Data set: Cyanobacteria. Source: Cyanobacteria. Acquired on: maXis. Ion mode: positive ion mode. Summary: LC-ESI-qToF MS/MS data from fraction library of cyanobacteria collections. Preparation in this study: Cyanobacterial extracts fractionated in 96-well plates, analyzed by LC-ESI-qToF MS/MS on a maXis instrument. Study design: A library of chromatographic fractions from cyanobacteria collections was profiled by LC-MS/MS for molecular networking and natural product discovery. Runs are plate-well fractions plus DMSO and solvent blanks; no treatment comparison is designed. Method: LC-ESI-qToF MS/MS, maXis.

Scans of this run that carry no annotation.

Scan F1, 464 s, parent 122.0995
"55.063","46" "103.954","42" "106.066","63" "107.073","192" "108.071","45" "122.097","999"

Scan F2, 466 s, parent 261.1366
"56.003","243" "105.866","248" "123.950","254" "144.099","254" "145.068","248" "162.973","277" "187.069","282" "195.887","288" "199.109","311" "201.167","260" "214.951","226" "255.772","288" "256.272","232" "258.282","418" "259.080","407" "259.114","497" "259.171","232" "259.281","999"

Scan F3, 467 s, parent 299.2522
"141.121","251" "163.128","251" "165.097","266" "183.138","369" "211.956","266" "220.938","310" "222.940","241" "223.142","271" "235.098","256" "239.153","251" "247.942","256" "253.207","335" "257.252","256" "258.276","369" "268.150","290" "279.225","261" "281.165","487" "297.182","999"

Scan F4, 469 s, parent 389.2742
"136.053","425" "149.026","585" "158.111","436" "167.035","999" "186.001","585" "229.082","468" "278.225","436" "316.656","585" "328.108","531" "335.883","425" "347.063","489" "350.885","457" "351.179","436" "356.124","436" "363.314","574" "369.235","957" "382.211","521" "387.253","500"

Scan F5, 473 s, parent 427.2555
"161.058","764" "171.002","784" "189.021","999" "195.066","725" "198.086","725" "219.209","862" "237.132","764" "280.201","960" "288.930","862" "301.144","725" "311.195","823" "315.116","960" "344.115","823" "357.203","862" "359.143","725" "369.280","764" "373.372","881" "397.223","960"

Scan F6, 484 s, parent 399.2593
"100.972","363" "135.117","386" "158.966","341" "164.085","416" "164.154","416" "178.133","371" "194.935","386" "203.145","371" "207.100","477" "243.133","341" "245.148","439" "259.132","908" "260.159","454" "287.192","469" "299.161","348" "306.214","348" "331.164","394" "381.239","999"

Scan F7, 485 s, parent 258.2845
"107.965","330" "117.086","322" "122.039","388" "128.153","338" "129.987","454" "151.113","413" "157.999","347" "162.118","322" "165.163","454" "178.987","446" "184.917","421" "187.985","421" "189.097","454" "214.922","330" "233.061","404" "239.291","380" "256.196","421" "256.264","999"

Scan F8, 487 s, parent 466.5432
"157.099","700" "173.051","650" "234.952","833" "243.288","616" "279.089","999" "288.991","700" "327.932","633" "329.238","599" "369.138","932" "386.186","583" "399.256","583" "433.244","700" "463.296","616" "463.416","633" "464.308","599"

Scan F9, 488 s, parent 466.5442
"95.079","745" "177.112","818" "224.058","908" "293.187","763" "314.142","890" "330.911","709" "338.159","654" "345.241","727" "397.230","727" "398.147","654" "399.311","690" "408.394","836" "419.142","654" "461.751","672" "463.289","999" "463.766","617"

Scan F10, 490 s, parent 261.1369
"100.120","252" "122.054","203" "125.018","198" "135.119","247" "162.988","198" "177.165","242" "190.119","257" "198.960","297" "219.091","198" "229.909","267" "241.275","232" "243.087","213" "248.036","237" "254.881","198" "258.287","262" "259.077","321" "259.118","237" "259.279","999"

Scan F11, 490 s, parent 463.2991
"127.150","779" "194.130","678" "216.058","779" "220.090","864" "223.059","694" "241.031","627" "255.279","880" "291.201","678" "332.144","694" "351.325","694" "375.301","660" "384.194","660" "392.887","711" "394.202","694" "426.468","999" "443.347","678" "456.314","813" "461.298","678"

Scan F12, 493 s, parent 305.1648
"158.056","481" "165.163","379" "189.166","435" "215.173","342" "217.899","370" "221.100","398" "231.862","389" "245.064","342" "260.206","426" "267.193","416" "279.126","453" "284.945","352" "285.086","398" "285.206","518" "288.233","352" "289.072","416" "303.115","999" "303.181","370"

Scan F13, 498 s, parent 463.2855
"229.084","884" "267.881","711" "375.245","865" "393.209","730" "420.185","903" "443.182","711" "460.323","884" "463.280","999"

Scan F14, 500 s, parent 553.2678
"113.096","230" "145.100","266" "149.100","266" "217.125","292" "226.946","215" "268.144","256" "277.089","230" "324.259","251" "326.982","272" "347.183","246" "402.764","312" "429.166","220" "437.964","225" "531.764","292" "538.209","225" "545.757","256" "550.327","236" "551.354","999"

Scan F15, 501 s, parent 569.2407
"121.098","566" "158.966","544" "226.949","888" "235.123","500" "278.153","544" "294.945","955" "362.928","755" "372.223","522" "425.787","599" "430.908","999" "432.461","544" "437.909","500" "452.175","599" "468.400","555" "481.206","610" "486.342","566" "537.326","599" "559.534","610"

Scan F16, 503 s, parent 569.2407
"195.133","521" "226.951","999" "269.168","575" "277.169","510" "279.239","488" "304.896","706" "305.024","554" "325.048","532" "332.877","488" "345.952","500" "352.767","554" "448.960","521" "466.554","488" "526.841","543" "532.199","488" "533.839","521" "534.842","478" "559.901","532"

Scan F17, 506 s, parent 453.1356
"413.185","39" "414.191","38" "415.153","999" "416.155","251" "417.151","858" "418.154","131" "419.148","110" "420.148","34" "451.128","69" "453.131","58"

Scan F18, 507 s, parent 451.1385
"414.191","32" "415.154","999" "415.207","37" "416.157","283" "417.149","385" "418.152","80" "419.148","33"

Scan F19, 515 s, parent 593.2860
"154.992","190" "158.965","194" "447.220","372" "459.220","302" "460.224","387" "461.243","259" "503.074","194" "505.228","282" "506.241","267" "525.279","248" "533.256","999" "534.253","252" "535.257","194" "562.366","302" "564.221","224" "576.297","232" "591.330","201" "591.369","348"

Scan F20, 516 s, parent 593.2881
"232.072","139" "257.050","128" "335.052","136" "353.219","139" "374.284","136" "413.215","131" "455.197","156" "459.234","142" "460.225","221" "461.236","207" "462.232","190" "506.219","173" "527.462","136" "533.252","999" "537.248","131" "565.299","136" "572.746","139" "578.256","224"

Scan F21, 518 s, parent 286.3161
"121.067","848" "144.101","829" "144.977","697" "218.999","999" "222.991","848" "224.968","735" "258.251","754" "262.925","924" "284.180","980" "284.299","452"

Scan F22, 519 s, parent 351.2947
"113.132","91" "153.124","87" "157.132","128" "184.068","87" "213.183","87" "225.172","83" "227.207","149" "293.271","95" "296.708","118" "303.261","91" "305.240","95" "306.228","107" "313.297","122" "331.301","95" "331.709","101" "333.278","147" "349.183","999" "349.314","83"

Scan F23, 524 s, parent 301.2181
"103.075","160" "133.087","184" "184.887","160" "185.971","164" "217.192","164" "217.224","152" "235.126","152" "240.237","270" "241.239","168" "257.248","524" "258.255","999" "259.256","217" "260.264","209" "275.259","156" "276.257","180" "283.154","152" "299.161","197" "299.211","172"

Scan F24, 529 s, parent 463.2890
"111.117","911" "179.000","683" "190.053","929" "232.126","701" "242.279","911" "281.124","613" "311.699","999" "335.292","631" "345.141","771" "374.237","701" "377.192","771" "386.084","613" "419.689","771" "424.880","561" "429.246","683" "460.272","683" "460.703","771" "461.274","561"

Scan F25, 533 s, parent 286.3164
"269.300","31" "284.295","999"

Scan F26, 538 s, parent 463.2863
"107.964","692" "181.009","769" "200.959","865" "270.323","845" "295.073","673" "324.902","749" "328.030","730" "401.141","865" "422.014","826" "422.079","845" "425.287","673" "428.194","865" "460.283","865" "461.137","999" "461.292","826" "461.342","884"

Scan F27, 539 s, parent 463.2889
"123.114","872" "158.089","893" "194.158","872" "214.251","999" "242.285","680" "243.304","957" "243.941","957" "330.923","766" "337.158","850" "343.347","850" "371.843","808" "394.246","786" "403.131","744" "455.291","872" "460.184","957"

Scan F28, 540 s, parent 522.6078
"169.126","330" "184.906","338" "212.771","317" "226.950","443" "246.161","345" "248.162","323" "270.315","436" "271.321","317" "282.135","464" "284.136","999" "301.217","366" "324.937","338" "444.225","330" "471.222","345" "486.587","352" "497.522","436" "520.474","401" "520.589","366"

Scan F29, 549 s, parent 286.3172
"173.122","352" "181.016","442" "232.866","368" "255.196","467" "267.261","287" "268.294","794" "284.294","999"

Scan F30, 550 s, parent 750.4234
"226.948","210" "258.910","89" "265.260","117" "349.216","97" "425.170","93" "474.943","93" "575.507","140" "576.495","91" "663.809","105" "695.336","172" "709.378","999" "710.383","657" "711.378","928" "712.379","382" "713.371","115" "733.463","103" "746.255","158" "748.507","91"
